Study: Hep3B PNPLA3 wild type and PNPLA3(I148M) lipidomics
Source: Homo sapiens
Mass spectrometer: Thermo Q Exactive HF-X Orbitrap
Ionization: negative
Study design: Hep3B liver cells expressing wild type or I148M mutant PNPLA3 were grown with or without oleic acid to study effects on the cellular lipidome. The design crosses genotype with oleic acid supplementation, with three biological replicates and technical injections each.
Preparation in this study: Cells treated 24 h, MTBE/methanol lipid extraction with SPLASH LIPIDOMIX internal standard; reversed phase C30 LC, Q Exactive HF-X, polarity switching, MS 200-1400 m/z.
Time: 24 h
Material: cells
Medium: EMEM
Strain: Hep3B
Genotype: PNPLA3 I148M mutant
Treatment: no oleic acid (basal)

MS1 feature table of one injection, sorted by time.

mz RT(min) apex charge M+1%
686.5092 17.90 4.1e4 - -
556.8805 17.90 4.0e4 - -
587.4721 17.90 3.9e4 - -
536.8843 17.90 3.8e4 - -
285.2073 17.90 3.6e4 - -
1417.9169 17.90 3.6e4 - -
430.9278 17.90 3.5e4 - -
248.9725 17.92 2.0e5 - -
952.7081 17.92 7.2e4 - -
1393.9140 17.93 9.1e4 1 99
202.9391 17.93 7.7e4 - -
873.7075 17.95 2.4e5 1 55
720.5899 17.95 4.8e4 - -
682.6364 17.98 4.6e4 - -
705.5761 18.01 3.5e4 - -
845.5988 18.04 6.2e4 1 27
1443.9319 18.06 4.3e4 1 109
896.6359 18.07 8.5e4 1 47
720.6514 18.09 3.0e5 1 48
788.6391 18.09 2.1e5 1 53
843.5926 18.09 1.8e5 - -
710.6219 18.09 3.9e4 - -
716.6166 18.09 3.6e4 - -
1317.8847 18.09 3.6e4 - -
1108.8927 18.10 4.4e4 - -
708.6520 18.12 1.2e5 - -
776.6398 18.12 1.0e5 - -
1039.9026 18.12 5.7e4 1 95
1343.9011 18.13 1.9e5 1 87
1470.9515 18.16 5.4e4 - -
734.6286 18.16 4.4e4 - -
721.5864 18.16 3.9e4 - -
764.6397 18.18 1.9e5 1 49
666.6410 18.18 9.7e4 1 34
248.8909 18.18 3.5e4 - -
686.6224 18.18 3.4e4 - -
696.6515 18.20 2.7e5 1 44
878.6653 18.20 8.1e4 1 64
1419.9298 18.21 1.5e5 1 89
1391.8981 18.21 1.1e5 1 94
763.6041 18.21 9.4e4 - -
684.4554 18.21 5.1e4 2 89
1459.8858 18.21 3.7e4 1 114
825.6323 18.21 3.5e4 - -
1141.8433 18.23 4.3e4 - -
1441.9137 18.24 3.5e4 1 58
782.6116 18.27 3.6e4 - -
248.9723 18.30 1.8e5 - -
1417.9148 18.32 2.0e5 1 97
762.6007 18.32 1.8e5 - -
697.4636 18.32 9.5e4 2 75
1485.9019 18.32 8.9e4 1 62
823.6261 18.32 4.2e4 - -
1467.9295 18.32 4.1e4 1 72
698.6230 18.33 7.8e4 1 60
1553.8896 18.33 5.1e4 - -
822.6297 18.33 5.0e4 - -
761.6045 18.33 3.5e4 - -
1445.9449 18.35 2.2e5 1 96
248.8904 18.36 3.9e4 - -
696.6520 18.38 1.6e5 1 50
764.6396 18.38 9.4e4 1 34
748.6178 18.38 4.4e4 - -
1357.9171 18.39 6.1e4 1 76
249.0349 18.39 3.6e4 - -
735.5818 18.41 2.1e5 - -
710.4708 18.41 8.2e4 2 85
713.5374 18.41 5.3e4 - -
248.8863 18.41 4.2e4 - -
1443.9300 18.42 2.1e5 1 98
1579.9051 18.42 4.4e4 1 92
955.7096 18.42 3.6e4 - -
1039.7949 18.44 1.4e5 1 63
1013.7789 18.44 1.2e5 1 52
1472.9664 18.44 1.1e5 - -
887.7225 18.45 1.8e5 1 68
1511.9179 18.45 7.0e4 1 75
874.6920 18.45 5.0e4 - -
942.7169 18.45 4.3e4 - -
795.5882 18.47 4.1e4 - -
248.9723 18.48 1.8e5 - -
1383.9326 18.48 1.5e5 1 86
818.7250 18.50 4.0e4 - -
537.5252 18.51 2.3e5 - -
713.6200 18.51 8.5e4 - -
820.7397 18.53 3.8e4 - -
1471.9619 18.54 1.7e5 - -
1469.9460 18.54 1.1e5 1 98
248.9480 18.54 3.7e4 - -
248.9723 18.56 1.8e5 - -
538.5285 18.56 1.0e5 - -
595.5676 18.56 4.8e4 - -
1537.9326 18.56 3.8e4 1 93
743.6326 18.56 3.7e4 - -
1409.9493 18.57 2.1e5 1 82
1345.9167 18.57 1.1e5 1 84
723.4795 18.57 4.1e4 2 116
748.6458 18.59 2.5e5 1 50
1431.9298 18.59 4.0e4 1 92
1393.9142 18.61 1.2e5 1 84
685.4637 18.61 4.5e4 - -
1495.9579 18.64 3.6e4 - -
1497.9766 18.66 6.7e4 1 84
848.6747 18.66 6.5e4 1 53
739.6582 18.66 4.1e4 - -
836.6442 18.66 4.0e4 - -
1461.9021 18.66 3.7e4 1 67
890.6862 18.67 1.1e5 - -
916.7025 18.67 1.0e5 1 61
712.6379 18.67 9.1e4 - -
552.5443 18.67 8.4e4 - -
840.6214 18.67 7.2e4 - -
676.6623 18.67 4.3e4 - -
1012.8164 18.67 3.8e4 - -
685.9650 18.67 3.6e4 - -
1435.9683 18.69 1.2e5 1 94
837.6467 18.69 4.4e4 - -
248.8900 18.69 3.9e4 - -
698.4713 18.70 9.7e4 2 83
738.5830 18.70 4.8e4 - -
1487.9173 18.72 1.2e5 1 103
891.6896 18.72 7.2e4 - -
1555.9045 18.72 6.6e4 1 111
1623.8923 18.72 4.7e4 - -
812.5851 18.72 4.2e4 - -
736.5850 18.73 1.3e5 - -
1011.8121 18.76 5.1e4 - -
290.8656 18.78 4.0e4 - -
841.6264 18.78 4.0e4 - -
773.6420 18.78 3.6e4 - -
1513.9325 18.79 1.6e5 1 79
861.5928 18.79 9.5e4 - -
1429.9729 18.79 3.5e4 - -
711.4795 18.81 1.6e5 2 81
473.2825 18.81 1.1e5 - -
1581.9212 18.81 9.0e4 1 92
742.6321 18.81 5.7e4 - -
1499.9893 18.81 5.0e4 1 63
1495.9600 18.81 4.9e4 - -
621.4755 18.81 3.8e4 - -
567.5366 18.81 3.7e4 - -
482.3356 18.81 3.5e4 - -
1473.9762 18.82 2.7e5 1 78
1649.9055 18.82 5.5e4 1 90
582.5309 18.82 4.4e4 - -
834.7562 18.82 4.2e4 - -
1507.9153 18.82 4.2e4 1 86
764.6076 18.82 3.5e4 - -
551.5409 18.84 2.0e5 - -
820.7407 18.84 4.6e4 - -
658.4776 18.84 4.3e4 - -
860.5907 18.85 2.3e5 - -
248.9724 18.85 1.9e5 - -
839.6185 18.85 1.2e5 - -
856.6802 18.85 4.2e4 - -
474.2858 18.87 4.7e4 - -
1496.9650 18.87 3.7e4 - -
725.4904 18.88 4.7e4 - -
1471.9612 18.89 2.8e5 1 82
1385.9480 18.89 1.3e5 1 92
1539.9480 18.91 9.3e4 1 88
724.4868 18.91 8.3e4 2 107
1007.8972 18.91 4.6e4 - -
1607.9346 18.92 4.7e4 1 93
724.6845 18.94 5.1e4 - -
329.2332 18.94 3.8e4 - -
717.6114 18.94 3.5e4 - -
1411.9642 18.95 2.9e5 1 90
1433.9455 18.97 6.8e4 1 85
326.1874 18.97 4.2e4 - -
1498.9782 19.00 3.9e4 - -
1017.8371 19.00 3.5e4 - -
1475.9919 19.01 2.8e5 1 79
967.8453 19.01 4.2e4 1 64
1459.9614 19.03 5.0e4 - -
1479.0043 19.03 3.6e4 - -
1396.9329 19.04 4.2e4 - -
1437.9810 19.06 2.2e5 1 99
368.9615 19.07 1.2e5 - -
1347.9324 19.07 5.7e4 1 93
248.8902 19.07 5.7e4 - -
1460.9650 19.07 4.1e4 1 85
1557.9219 19.07 3.8e4 1 99
1373.9478 19.09 2.6e5 1 79
248.9481 19.09 7.4e4 - -
699.4799 19.09 5.1e4 2 113
542.4862 19.09 3.8e4 - -
846.7560 19.10 1.3e5 1 49
820.7405 19.10 1.0e5 1 65
1489.9351 19.10 7.5e4 1 76
277.1445 19.10 4.2e4 - -
656.8852 19.10 3.7e4 - -
1421.9458 19.12 2.0e5 1 100
748.6187 19.12 4.3e4 - -
822.7547 19.13 1.2e5 1 53
848.7706 19.14 1.3e5 1 54
700.4828 19.14 4.5e4 - -
230.9037 19.14 3.6e4 - -
1515.9479 19.16 1.6e5 1 85
712.4871 19.16 1.3e5 2 81
221.1544 19.16 5.9e4 - -
1719.9093 19.16 4.1e4 - -
557.5029 19.16 3.9e4 - -
845.5978 19.17 3.6e4 - -
1583.9366 19.19 8.7e4 1 100
1651.9236 19.19 4.7e4 1 95
1561.9483 19.19 4.0e4 1 79
462.3226 19.20 4.2e4 - -
236.1052 19.22 6.3e4 - -
226.9109 19.22 4.4e4 - -
212.9988 19.23 3.8e4 - -
299.9190 19.25 2.8e5 1 13
565.5564 19.25 2.2e5 - -
715.6130 19.25 9.1e4 - -
1535.9454 19.25 4.8e4 - -
659.4541 19.25 3.9e4 - -
1678.9461 19.25 3.8e4 - -
1531.9222 19.25 3.6e4 - -
737.5806 19.26 9.6e4 - -
702.5874 19.26 7.8e4 - -
1609.9524 19.26 7.2e4 1 84
1541.9659 19.28 1.2e5 1 87
725.4951 19.28 1.2e5 2 80
708.6892 19.28 5.1e4 - -
481.3323 19.29 1.0e5 - -
1294.1255 19.29 5.7e4 1 97
1387.9640 19.29 5.5e4 - -
1677.9384 19.29 4.1e4 - -
776.5455 19.29 4.0e4 - -
761.6049 19.29 3.7e4 - -
555.4984 19.31 3.2e5 - -
293.1759 19.31 2.8e5 - -
569.5144 19.31 7.9e4 - -
862.6850 19.31 6.7e4 1 58
285.2071 19.31 4.1e4 - -
688.9573 19.32 3.5e4 - -
1413.9801 19.34 1.5e5 1 80
1388.9678 19.34 3.9e4 - -
1478.0096 19.35 1.3e5 1 92
566.5598 19.38 9.6e4 - -
1439.9964 19.40 2.2e5 1 86
525.4708 19.40 4.2e4 - -
248.9883 19.40 4.1e4 - -
1461.9763 19.40 4.0e4 1 131
248.9363 19.40 3.7e4 - -
248.9723 19.41 2.6e5 - -
214.4028 19.41 7.2e4 - -
248.8856 19.41 6.8e4 - -
848.7719 19.41 5.2e4 - -
504.9367 19.43 7.7e4 - -
822.7557 19.43 5.3e4 1 68
597.5458 19.43 4.8e4 - -
248.9693 19.43 4.0e4 - -
849.7757 19.44 4.9e4 - -
1466.0103 19.49 4.6e4 1 82
1349.9476 19.49 4.2e4 1 98
1592.3765 19.50 6.1e4 1 108
1013.8260 19.50 4.7e4 1 79
1375.9638 19.52 1.9e5 1 87
757.6467 19.52 4.4e4 - -
242.9945 19.52 4.0e4 - -
1063.8647 19.53 6.7e4 1 50
685.5060 19.53 4.0e4 - -
243.1601 19.53 3.7e4 - -
995.8764 19.55 1.7e5 1 73
650.6543 19.55 3.8e4 - -
713.9964 19.55 3.6e4 - -
213.9105 19.56 5.9e4 - -
1517.9615 19.59 4.7e4 1 98
1294.1262 19.59 4.2e4 - -
579.5722 19.60 1.7e5 - -
594.5914 19.60 8.6e4 - -
713.4948 19.60 6.4e4 - -
1543.9772 19.60 4.0e4 1 86
514.4545 19.62 4.3e4 - -
726.5021 19.62 4.3e4 2 99
472.0820 19.62 3.6e4 - -
529.4715 19.63 3.5e4 - -
1476.9952 19.65 9.2e4 - -
488.8932 19.68 5.9e4 - -
248.9272 19.68 5.4e4 - -
439.8881 19.68 4.6e4 - -
625.5770 19.68 4.6e4 - -
600.9297 19.68 4.2e4 - -
520.9329 19.68 3.8e4 - -
229.9370 19.68 3.7e4 - -
239.9027 19.68 3.5e4 - -
248.9749 19.69 1.8e5 - -
286.0268 19.69 1.8e5 - -
348.9540 19.69 1.4e5 - -
332.9219 19.69 1.2e5 - -
214.4063 19.69 1.0e5 - -
250.1083 19.69 8.6e4 - -
248.9361 19.69 8.2e4 - -
247.8199 19.69 7.9e4 - -
430.9281 19.69 6.5e4 - -
404.9291 19.69 6.3e4 - -
464.9546 19.69 6.3e4 - -
298.9571 19.69 5.3e4 - -
372.9018 19.69 5.1e4 - -
396.9675 19.69 5.0e4 - -
394.8920 19.69 5.0e4 - -
1481.0271 19.69 4.7e4 - -
299.2590 19.69 4.6e4 - -
469.9130 19.69 4.5e4 - -
223.0282 19.69 4.0e4 - -
444.0570 19.69 3.7e4 - -
431.0298 19.69 3.6e4 - -
446.9057 19.71 2.1e5 - -
249.0356 19.71 1.4e5 - -
334.9970 19.71 1.3e5 - -
248.9405 19.71 9.3e4 - -
582.8804 19.71 8.9e4 - -
472.9170 19.71 5.8e4 - -
401.9254 19.71 5.6e4 - -
330.9933 19.71 5.1e4 - -
462.8796 19.71 4.7e4 - -
918.7175 19.71 4.4e4 - -
280.9665 19.71 3.9e4 - -
265.9507 19.71 3.9e4 - -
228.9633 19.71 3.5e4 - -
248.8911 19.72 1.4e5 - -
1416.9968 19.72 5.1e4 - -
1443.0130 19.72 4.8e4 - -
874.7862 19.72 4.7e4 - -
506.9817 19.72 4.6e4 - -
266.9322 19.72 4.0e4 - -
436.8769 19.72 4.0e4 - -
443.0619 19.72 3.8e4 - -
249.0316 19.74 1.8e5 - -
374.9066 19.74 1.3e5 - -
500.4387 19.74 1.2e5 - -
468.8965 19.74 1.1e5 - -
580.5757 19.74 8.5e4 - -
336.9415 19.74 6.3e4 - -
248.9929 19.74 5.9e4 - -
376.9035 19.74 5.7e4 - -
623.5987 19.74 4.5e4 - -
505.9393 19.74 4.4e4 - -
226.9847 19.74 3.7e4 - -
352.9878 19.74 3.6e4 - -
400.9090 19.75 1.5e5 - -
588.8975 19.75 1.4e5 - -
604.8717 19.75 5.2e4 - -
1389.9786 19.75 4.3e4 1 80
606.9472 19.76 4.8e4 - -
944.7345 19.76 3.4e4 - -
296.8930 19.78 1.0e5 - -
510.8812 19.78 7.0e4 - -
578.8688 19.78 5.8e4 - -
1442.0086 19.78 5.7e4 - -
271.2281 19.78 4.1e4 - -
556.8806 19.79 5.9e4 - -
227.0922 19.79 5.2e4 - -
540.9049 19.79 3.7e4 - -
672.8597 19.81 4.4e4 - -
317.9651 19.81 4.2e4 - -
656.8850 19.82 1.4e5 - -
1294.1256 19.82 1.1e5 1 89
859.5877 19.84 1.6e5 - -
673.4807 19.84 3.8e4 - -
330.0360 19.87 4.1e4 - -
651.6295 19.88 4.1e4 - -
539.5049 19.88 3.7e4 - -
677.5418 19.88 3.6e4 - -
814.6011 19.90 1.9e5 - -
860.5909 19.90 1.2e5 - -
793.6287 19.90 1.1e5 - -
843.5924 19.90 6.2e4 1 57
720.5896 19.90 3.8e4 - -
1017.8359 19.90 3.6e4 - -
229.9053 19.91 7.8e4 - -
839.6186 19.91 5.1e4 1 68
364.8800 19.91 5.1e4 - -
714.6238 19.91 4.1e4 - -
777.6343 19.91 3.5e4 - -
249.0361 19.93 9.2e4 - -
272.0193 19.94 4.2e4 - -
657.4747 19.94 4.1e4 - -
692.8560 19.94 3.6e4 - -
583.5301 19.96 2.6e5 1 46
1430.0093 19.96 1.9e5 1 89
536.8839 19.96 1.5e5 - -
470.9719 19.96 9.7e4 - -
1377.9788 19.96 8.8e4 1 77
410.9513 19.96 5.7e4 - -
1493.9643 19.96 4.4e4 1 79
274.9767 19.97 2.3e5 - -
593.5880 19.97 1.8e5 - -
1457.0278 19.97 7.8e4 1 56
457.3882 19.97 7.5e4 - -
273.9804 19.97 7.0e4 - -
462.8799 19.97 5.2e4 - -
297.0591 19.97 4.8e4 - -
396.8907 19.97 4.7e4 - -
572.8535 19.97 4.2e4 - -
394.8915 19.97 4.0e4 - -
723.6859 19.97 3.9e4 - -
443.0617 19.97 3.7e4 - -
245.9836 19.97 3.5e4 - -
